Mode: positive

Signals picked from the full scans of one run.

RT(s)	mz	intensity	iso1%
894	625.625	1.5e1	-
894	514.524	1.4e1	-
895	630.592	2.7e1	-
895	470.460	2.1e1	-
895	101.009	2.1e1	-
895	704.695	1.3e1	-
895	534.498	4.8e1	-
895	541.195	3.4e1	-
895	526.520	3.3e1	-
895	638.638	2.4e1	-
895	528.524	1.6e1	-
896	508.482	5.0e1	47
896	604.583	3.9e1	-
896	576.538	3.9e1	-
896	674.646	2.7e1	-
896	467.271	1.5e1	-
897	140.992	5.9e1	-
897	522.497	5.8e1	-
897	510.499	5.0e1	-
897	648.617	3.4e1	-
897	588.539	3.4e1	-
897	621.600	2.6e1	-
897	507.471	2.1e1	-
897	500.499	1.3e1	-
897	507.266	7.6e1	-
897	145.950	3.9e1	-
897	484.473	3.0e1	-
897	558.490	2.9e1	-
897	551.526	2.3e1	-
897	452.409	1.9e1	-
897	110.019	1.8e1	-
898	223.982	3.5e1	-
898	157.078	3.0e1	-
898	660.629	2.4e1	-
898	614.561	1.9e1	-
898	649.635	1.9e1	-
898	143.070	1.7e1	-
898	518.461	3.8e1	-
898	664.654	3.5e1	-
898	468.453	2.8e1	50
898	672.640	2.0e1	-
898	637.650	1.8e1	-
899	243.882	6.5e1	-
899	550.522	5.6e1	-
899	470.467	3.1e1	-
899	553.541	2.3e1	-
899	541.528	1.9e1	-
899	688.660	1.9e1	-
899	284.910	3.3e1	-
899	595.590	2.7e1	-
899	662.645	2.6e1	-
899	647.617	1.6e1	-
900	592.569	4.7e1	-
900	505.240	2.8e1	-
900	547.484	1.9e1	-
900	601.536	1.5e1	-
900	582.585	3.6e1	-
900	101.960	1.5e1	-
900	573.504	1.4e1	-
901	562.526	5.1e1	-
901	620.598	4.6e1	-
901	618.576	4.2e1	-
901	560.507	3.4e1	-
901	454.433	1.8e1	-
901	716.664	1.8e1	-
901	467.436	1.5e1	-
901	465.244	1.3e1	-
901	606.578	4.8e1	-
901	596.599	3.0e1	-
901	165.990	2.9e1	-
901	511.496	2.7e1	-
901	470.451	2.4e1	-
901	607.591	2.3e1	-
901	718.675	1.6e1	-
901	611.605	1.6e1	-
902	552.535	6.5e1	-
902	494.459	5.4e1	-
902	608.595	5.0e1	-
902	506.457	4.2e1	-
902	579.556	3.9e1	-
902	646.599	3.5e1	-
902	589.541	3.3e1	-
902	609.606	2.8e1	-
902	537.507	2.8e1	-
902	591.553	2.2e1	-
902	556.472	1.6e1	-
902	457.307	1.1e1	-
902	182.961	6.4e1	-
902	480.444	4.5e1	-
902	245.879	3.6e1	-
902	600.543	3.0e1	-
902	561.521	2.6e1	-
902	623.616	2.4e1	-
902	158.963	2.2e1	-
902	651.657	1.8e1	-
902	663.649	1.6e1	-
902	103.955	1.6e1	-
903	243.880	7.3e1	-
903	510.494	5.6e1	-
903	576.537	4.3e1	-
903	602.542	3.6e1	-
903	146.978	2.1e1	-
903	113.960	1.4e1	-
903	673.612	1.3e1	-
903	185.984	1.2e1	-
903	659.614	1.8e1	-
903	505.450	1.5e1	-
904	536.511	5.7e1	-
904	495.463	2.4e1	-
904	313.906	2.3e1	-
904	541.197	2.2e1	-
904	114.013	2.2e1	-
904	241.880	1.9e1	-
904	573.498	1.5e1	-
904	516.447	1.5e1	-
905	143.074	1.8e1	-
905	592.560	6.3e1	-
905	550.525	6.3e1	-
905	506.464	4.6e1	-
905	537.516	3.7e1	-
905	509.477	2.9e1	-
905	521.483	2.7e1	-
905	523.488	2.4e1	-
905	633.610	2.3e1	-
905	647.609	2.2e1	-
905	687.660	1.8e1	-
905	282.279	1.4e1	-
905	479.435	1.3e1	-
906	165.987	3.9e1	-
906	142.990	3.1e1	-
906	554.418	2.6e1	-
906	658.598	2.5e1	-
906	125.972	1.5e1	-
906	583.573	1.5e1	-
906	102.504	1.4e1	-
906	595.587	2.9e1	-
906	589.538	2.4e1	-
906	100.956	2.2e1	-
906	591.557	2.2e1	-
907	622.614	4.8e1	-
907	535.493	3.9e1	-
907	678.678	3.3e1	-
907	313.898	1.6e1	-
907	158.965	1.6e1	-
907	167.990	1.3e1	-
907	526.511	5.0e1	-
907	610.609	4.6e1	-
907	643.581	2.1e1	-
907	698.630	1.7e1	-
907	124.962	1.4e1	-
908	632.606	5.2e1	-
908	511.500	4.3e1	-
908	674.639	3.2e1	-
908	101.508	3.2e1	-
908	607.580	2.9e1	-
908	314.270	1.3e1	-
908	496.480	5.4e1	-
908	624.627	4.3e1	-
908	650.635	4.1e1	-
908	632.583	3.9e1	-
908	101.504	3.1e1	-
908	547.484	2.7e1	-
908	146.975	2.7e1	-
908	481.454	1.4e1	-
908	471.450	1.2e1	-
909	510.487	7.5e1	-
909	590.550	5.4e1	53
909	540.538	5.3e1	-
909	646.618	4.6e1	-
909	528.536	2.5e1	-
909	511.483	2.4e1	-
909	110.015	2.3e1	-
909	645.596	1.8e1	-
909	670.599	1.7e1	-
909	559.498	1.3e1	-
909	536.507	7.6e1	-
909	482.460	5.5e1	-
909	662.632	4.4e1	-
909	648.630	4.1e1	-
909	492.440	3.5e1	-
909	284.904	3.1e1	-
909	504.442	2.8e1	-
909	563.521	2.8e1	-
909	470.467	2.5e1	-
910	138.975	3.7e1	-
910	101.007	3.5e1	-
910	313.274	3.1e1	-
910	559.372	2.8e1	-
910	245.881	2.6e1	-
910	103.954	2.2e1	-
910	117.958	2.0e1	-
910	704.697	2.0e1	-
910	519.461	1.9e1	-
910	618.587	4.9e1	-
910	630.589	3.8e1	-
910	143.065	3.3e1	-
910	541.534	2.7e1	-
910	113.960	1.9e1	-
910	700.669	1.7e1	-
911	522.485	7.5e1	-
911	548.504	6.7e1	-
911	551.523	3.9e1	-
911	515.340	3.7e1	-
911	623.620	3.1e1	-
911	603.549	2.9e1	-
911	691.667	1.6e1	-
911	156.987	1.4e1	-
911	708.713	1.2e1	-
911	522.493	7.6e1	-
911	492.452	3.4e1	-
911	586.516	2.9e1	-
911	544.479	2.9e1	-
911	587.524	1.8e1	-
911	643.594	1.8e1	-
912	508.475	7.5e1	40
912	576.531	5.3e1	-
912	524.505	6.7e1	-
912	560.515	6.2e1	-
912	588.535	5.1e1	-
912	646.610	4.9e1	-
912	582.587	4.9e1	-
912	480.443	3.9e1	-
912	518.461	3.5e1	-
912	442.441	1.8e1	-
912	124.957	1.2e1	-
913	606.585	5.8e1	-
913	494.456	5.5e1	-
913	624.617	4.2e1	-
913	660.623	3.6e1	-
913	583.581	2.6e1	-
913	182.958	7.5e1	-
913	578.558	6.3e1	-
913	594.587	5.7e1	-
913	145.955	5.4e1	-
913	596.600	4.8e1	-
913	506.464	4.6e1	-
913	369.292	3.7e1	-
913	553.545	3.1e1	-
913	673.625	2.0e1	-
913	472.474	1.2e1	-
914	466.412	4.4e1	-
914	676.648	3.1e1	-
914	525.503	2.5e1	-
914	670.636	2.1e1	-
914	564.532	6.9e1	-
914	523.492	3.0e1	-
914	561.511	2.9e1	-
914	505.443	1.6e1	-
914	101.960	1.5e1	-
914	657.577	1.5e1	-
915	100.009	6.4e1	-
915	532.475	5.6e1	-
915	602.553	4.8e1	-
915	313.261	4.7e1	-
915	101.504	3.5e1	-
915	539.521	2.9e1	-
915	453.770	2.8e1	-
915	158.965	2.4e1	-
915	645.592	2.1e1	-
915	520.478	6.8e1	-
915	620.593	5.9e1	-
915	634.615	5.7e1	-
915	223.985	4.6e1	-
915	113.964	1.9e1	-
915	569.578	1.8e1	-
915	671.601	1.8e1	-
915	493.452	1.7e1	-
916	144.981	5.5e1	-
916	600.536	4.2e1	47
916	146.977	3.3e1	-
916	656.598	2.4e1	-
916	628.559	2.7e1	-
916	100.960	2.4e1	-
916	103.956	2.3e1	-
916	695.661	1.9e1	-
916	643.577	1.7e1	-
917	115.964	5.4e1	-
917	142.986	4.6e1	-
917	484.480	3.5e1	-
917	515.339	2.8e1	-
917	694.667	2.6e1	-
917	684.639	2.4e1	-
917	117.960	2.2e1	-
917	668.607	2.2e1	-
917	648.632	5.5e1	-
917	604.568	5.5e1	62
917	660.633	3.5e1	-
917	644.583	3.0e1	-
917	245.877	2.4e1	-
917	507.457	2.2e1	-
917	687.645	1.6e1	-
918	552.531	7.3e1	-
918	576.532	7.2e1	-
918	596.595	5.7e1	-
918	572.501	4.3e1	-
918	551.512	4.2e1	-
918	504.446	3.2e1	-
918	514.528	2.4e1	-
918	554.549	6.2e1	-
918	616.564	5.7e1	-
918	582.584	4.9e1	-
918	138.976	3.4e1	-
918	654.578	2.1e1	-
918	712.653	1.6e1	-
919	534.494	7.2e1	-
919	186.977	5.8e1	-
919	607.593	3.3e1	-
919	606.575	6.9e1	-
919	466.430	3.8e1	-
919	579.563	3.6e1	-
919	623.615	3.4e1	-
919	528.525	2.6e1	-
919	637.636	2.5e1	-
919	100.954	2.3e1	-
919	486.498	2.1e1	-
919	629.559	1.8e1	-
919	313.898	1.5e1	-
920	559.120	6.7e1	57
920	595.585	4.2e1	-
920	664.656	4.0e1	-
920	561.506	3.4e1	-
920	549.503	3.4e1	-
920	521.473	3.0e1	-
920	573.497	2.4e1	-
920	428.294	1.7e1	-
920	602.548	5.4e1	-
920	577.536	5.1e1	-
920	634.604	4.8e1	-
920	484.474	4.2e1	-
920	593.569	4.1e1	-
920	549.512	3.7e1	-
920	609.605	3.6e1	-
920	470.460	3.2e1	-
921	624.622	4.9e1	-
921	523.490	3.7e1	-
921	686.650	3.1e1	-
921	509.471	2.8e1	-
921	645.605	2.5e1	-
921	611.615	2.5e1	-
921	498.483	4.4e1	-
921	600.531	4.2e1	-
921	581.561	3.4e1	-
921	621.591	3.4e1	-
921	558.487	2.8e1	-
921	530.453	2.5e1	-
922	496.477	6.1e1	-
922	243.876	4.8e1	-
922	511.500	3.8e1	-
922	143.067	3.0e1	-
922	583.596	2.7e1	-
922	670.604	2.5e1	-
922	675.655	2.3e1	-
922	681.687	2.0e1	-
922	101.962	1.6e1	-
922	634.615	5.5e1	-
922	638.626	5.0e1	-
922	572.516	4.4e1	-
922	527.527	2.6e1	-
922	702.674	2.4e1	58
922	102.507	1.7e1	-
923	590.548	7.3e1	-
923	642.577	4.0e1	53
923	569.575	3.1e1	-
923	478.428	2.7e1	-
923	481.442	1.4e1	-
923	125.969	1.3e1	-
923	622.606	6.6e1	-
923	243.882	5.0e1	-
923	674.645	3.7e1	-
923	676.669	3.5e1	-
923	589.538	3.4e1	-
923	656.614	3.1e1	-
923	515.353	2.8e1	-
923	413.260	2.8e1	-
923	708.696	1.4e1	-
923	508.250	1.4e1	-
924	145.953	5.5e1	-
924	610.600	4.7e1	-
924	586.516	4.7e1	-
924	427.298	4.6e1	-
924	579.562	3.8e1	-
924	547.498	3.4e1	-
924	158.963	2.3e1	-
924	567.550	3.7e1	-
924	485.479	1.6e1	-
924	682.583	1.3e1	-
925	535.495	4.6e1	-
925	614.539	4.2e1	-
925	679.674	2.0e1	-
925	738.656	1.2e1	-
925	113.962	1.2e1	-
925	539.521	4.3e1	-
925	383.267	4.3e1	-
925	645.606	2.6e1	-
925	728.667	1.6e1	-
925	124.965	1.4e1	-
925	707.701	1.3e1	-
926	141.979	7.4e1	-
926	560.510	6.7e1	-
926	569.563	2.9e1	-
